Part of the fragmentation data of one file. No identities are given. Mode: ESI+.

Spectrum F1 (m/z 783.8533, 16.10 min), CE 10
**major (above 30% of base peak)** 783.852
**minor (below 5%)** 783.432

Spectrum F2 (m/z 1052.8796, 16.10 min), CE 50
**major (above 30% of base peak)** 70.063	84.078	110.069	129.100
**moderate (5-30%)** 72.078	83.058	86.094	120.079	136.074	186.122	199.106	219.122	225.096	226.153	227.101	255.143	298.138	299.138	333.165
**minor (below 5%)** 84.042	93.042	115.085	127.085	130.104	140.080	141.100	169.095	175.117

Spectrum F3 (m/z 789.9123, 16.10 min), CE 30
**major (above 30% of base peak)** 110.071	129.102	186.124	226.155
**moderate (5-30%)** 70.065	72.081	84.081	86.096	120.081	130.105	136.076	225.098	227.102	276.171	333.167	351.177	445.722	446.223
**minor (below 5%)** 169.097	199.107	200.139	214.118	227.158	257.161	299.139	327.134	370.245	438.209

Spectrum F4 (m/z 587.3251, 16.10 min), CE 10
**major (above 30% of base peak)** 587.325
**moderate (5-30%)** 582.822	583.073	583.323
**minor (below 5%)** 583.574	583.824

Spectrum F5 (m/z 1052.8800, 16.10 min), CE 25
**major (above 30% of base peak)** 110.069	186.121	333.165	351.176	438.208	1052.880
**moderate (5-30%)** 72.078	129.100	214.116	225.096	226.153	272.170	274.091	334.168	352.180	439.211	495.229	558.295	582.260	614.836	664.340	981.844	982.177	982.511	982.846	1022.030	1047.208	1047.542

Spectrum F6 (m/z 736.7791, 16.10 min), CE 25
**major (above 30% of base peak)** 129.101	186.122	694.357	694.557	694.758	733.377	733.577	733.776	736.779
**moderate (5-30%)** 84.079	86.095	110.070	120.079	136.074	214.117	226.154	351.176	546.945	681.689	690.955	694.157	694.958	707.339	707.842	730.172	733.177	733.977	734.177

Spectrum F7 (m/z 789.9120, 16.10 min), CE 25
**major (above 30% of base peak)** 736.884	789.912
**moderate (5-30%)** 110.068	129.100	186.121	214.116	226.152	333.165	351.176	438.208	445.720	446.222	558.295	558.796	634.806	736.634	737.135	737.386	737.636	785.409	785.658	785.908	786.157	786.407
**minor (below 5%)** 120.078	732.381	742.914	764.148

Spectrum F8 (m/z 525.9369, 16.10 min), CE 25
**major (above 30% of base peak)** 70.065	84.045	86.097	102.055	173.092	201.087
**moderate (5-30%)** 84.081	130.050	155.082	159.077	170.045	174.096	183.149	187.072	202.091	242.150	290.146	307.133	373.183	437.181	502.226
**minor (below 5%)** 71.069	115.087	131.118	141.066	185.092	211.144	339.132

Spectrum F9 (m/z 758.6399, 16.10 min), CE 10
**major (above 30% of base peak)** 758.639	758.890

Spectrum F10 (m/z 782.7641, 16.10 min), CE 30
**major (above 30% of base peak)** 229.155
**moderate (5-30%)** 70.065	84.081	86.097	101.071	129.103	185.092	215.139	230.158	316.187
**minor (below 5%)** 84.045	110.072	157.098	197.129	225.124	240.135	243.134	258.109	317.190	353.182	371.193	645.849

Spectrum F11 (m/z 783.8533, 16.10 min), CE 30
**major (above 30% of base peak)** 129.100
**moderate (5-30%)** 84.079	86.094	120.079	226.117	240.133	244.127	281.112	409.207
**minor (below 5%)** 70.063	102.053	130.104	213.085	258.143	344.126	355.160	415.163	544.206

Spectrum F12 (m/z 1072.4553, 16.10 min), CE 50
**major (above 30% of base peak)** 212.064	324.080	326.184	455.226
**moderate (5-30%)** 120.081	142.063	195.038	252.096	306.070	308.158	311.133	323.096	341.106	355.122	372.190	377.107	412.144	456.229	466.154	468.207	483.221	512.248	525.228	538.186	558.253	569.269	615.275	672.296

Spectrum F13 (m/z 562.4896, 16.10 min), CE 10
**major (above 30% of base peak)** 558.888	559.088	559.289	562.490
**moderate (5-30%)** 166.053	555.486	559.489	559.690
**minor (below 5%)** 102.055	277.085	295.096	546.288	549.891	550.091	550.291	555.286	555.687	555.888	556.088	559.889	560.089

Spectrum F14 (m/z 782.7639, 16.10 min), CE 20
**major (above 30% of base peak)** 782.763
**moderate (5-30%)** 229.155	316.187	777.094
**minor (below 5%)** 70.065	86.097	129.102	185.092	215.139	230.158	317.190	577.320	597.330	597.831	645.849	646.350	707.045	710.372	717.335	739.065	766.912	767.415	776.761	777.428	777.763

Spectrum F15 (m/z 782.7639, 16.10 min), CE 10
**major (above 30% of base peak)** 782.764	783.098

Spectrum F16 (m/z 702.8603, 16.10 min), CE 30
**major (above 30% of base peak)** 166.054	277.086
**moderate (5-30%)** 56.050	70.065	74.024	75.027	84.045	84.081	86.097	101.071	102.055	129.103	149.027	183.150	187.072	195.077	197.129	211.144	213.087	215.139	259.075	295.096	445.139
**minor (below 5%)** 115.087	167.057	185.092	225.124	278.089

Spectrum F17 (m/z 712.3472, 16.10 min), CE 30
**major (above 30% of base peak)** 101.071	197.129	215.139
**moderate (5-30%)** 84.045	86.097	102.055	129.066	129.102	166.053	216.143	225.124	242.150	243.134	258.109	353.182	529.231	565.252	568.315	707.845	708.095	708.345	708.595
**minor (below 5%)** 241.082	371.193	565.586	568.815	703.589	703.840

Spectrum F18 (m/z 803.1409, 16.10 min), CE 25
**major (above 30% of base peak)** 87.079	129.102	186.124	313.174	351.178	407.098	777.630	784.631	784.882	785.132	785.382	788.134	788.384	788.635	792.135	792.385	792.635	792.886	795.639	795.888	796.139	796.390	803.141
**moderate (5-30%)** 100.087	328.185	379.102	445.722	785.632

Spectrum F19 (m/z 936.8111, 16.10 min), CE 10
**major (above 30% of base peak)** 936.811	937.145

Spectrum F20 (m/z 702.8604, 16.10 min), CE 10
**major (above 30% of base peak)** 702.861
**moderate (5-30%)** 166.053	698.608
**minor (below 5%)** 295.096	698.358	698.859	699.108	699.359

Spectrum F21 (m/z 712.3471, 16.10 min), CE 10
**major (above 30% of base peak)** 712.347
**minor (below 5%)** 707.846	708.094	708.344	708.594	708.843

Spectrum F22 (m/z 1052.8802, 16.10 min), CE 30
**major (above 30% of base peak)** 110.068	129.099	186.121	333.165	351.175
**moderate (5-30%)** 70.062	72.078	84.078	86.093	111.072	136.073	138.063	169.094	214.116	225.096	226.152	237.132	272.169	316.138	334.148	334.168	352.179	438.207
**minor (below 5%)** 141.099	219.121	255.142	257.122	265.127

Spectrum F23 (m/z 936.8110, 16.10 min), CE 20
**major (above 30% of base peak)** 936.811
**moderate (5-30%)** 166.054	277.086	295.096	481.160	645.849	691.297	881.796	882.130	882.464	915.479	915.813	916.147	930.808	931.142	931.476	931.809
**minor (below 5%)** 215.139	406.128	646.351	692.299	710.371	710.872	766.912	767.414	839.116	882.798	916.481

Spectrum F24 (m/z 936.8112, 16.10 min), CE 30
**major (above 30% of base peak)** 166.054	213.087	215.139	277.086
**moderate (5-30%)** 70.066	74.024	75.027	84.045	84.081	86.097	101.071	102.055	110.072	183.150	187.072	195.077	197.129	211.145	225.124	259.075	295.096	316.114	353.182	397.208	406.128	481.160	645.850	691.297

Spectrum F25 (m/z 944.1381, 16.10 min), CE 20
**major (above 30% of base peak)** 944.138
**moderate (5-30%)** 923.138	938.800
**minor (below 5%)** 166.053	277.085	295.096	317.078	522.217	645.849	646.351	691.297	710.370	710.871	766.913	767.414	830.941	889.456	922.805	923.474	923.807	938.135	938.467	939.132	939.466

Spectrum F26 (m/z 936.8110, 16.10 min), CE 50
**major (above 30% of base peak)** 70.066	84.045	84.081	86.097	101.071	102.055	110.072	129.103	166.054	213.087	215.139
**moderate (5-30%)** 56.050	74.024	75.027	129.066	130.050	141.066	157.098	167.082	183.150	187.072	195.077	197.129	225.124	240.135	241.082	267.109	277.086

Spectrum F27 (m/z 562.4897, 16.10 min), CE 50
**major (above 30% of base peak)** 70.065	84.045	84.081	86.097	102.055	110.072	213.087
**moderate (5-30%)** 56.050	74.024	75.027	101.071	129.066	129.102	130.050	141.066	149.027	166.053	167.082	183.150	195.077	197.129	215.139	225.124	241.082	267.109
**minor (below 5%)** 85.048	157.097	240.134

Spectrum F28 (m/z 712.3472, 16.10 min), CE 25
**major (above 30% of base peak)** 215.139	707.844	708.095	708.345	708.596	712.347
**moderate (5-30%)** 84.045	101.071	102.055	197.129	225.124	243.134	353.182	691.845	692.096	692.346	703.590	703.841	704.090	708.846	709.096
**minor (below 5%)** 86.097	166.054	216.143	568.314	696.597	703.341	704.342

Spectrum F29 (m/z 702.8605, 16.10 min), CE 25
**major (above 30% of base peak)** 166.054	277.086
**moderate (5-30%)** 56.050	70.066	74.024	75.027	86.097	102.055	183.150	213.087	215.139	259.075	295.096	445.139
**minor (below 5%)** 84.045	149.027	167.057	168.049	187.072	211.145	278.089	388.118	406.128	463.150	481.160	682.609	687.112	687.362

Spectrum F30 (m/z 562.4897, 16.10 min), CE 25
**major (above 30% of base peak)** 84.045	102.055	166.053	197.129
**moderate (5-30%)** 56.050	70.065	74.024	75.027	86.097	101.071	130.050	149.027	167.057	183.149	187.072	211.144	213.087	215.139	225.124	241.082	259.075	277.086	295.096	298.103	353.182	445.139
**minor (below 5%)** 115.087	129.102

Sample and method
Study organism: Homo sapiens
Title: Recurrent unidentified spectra of human plasma (consensus spectra)
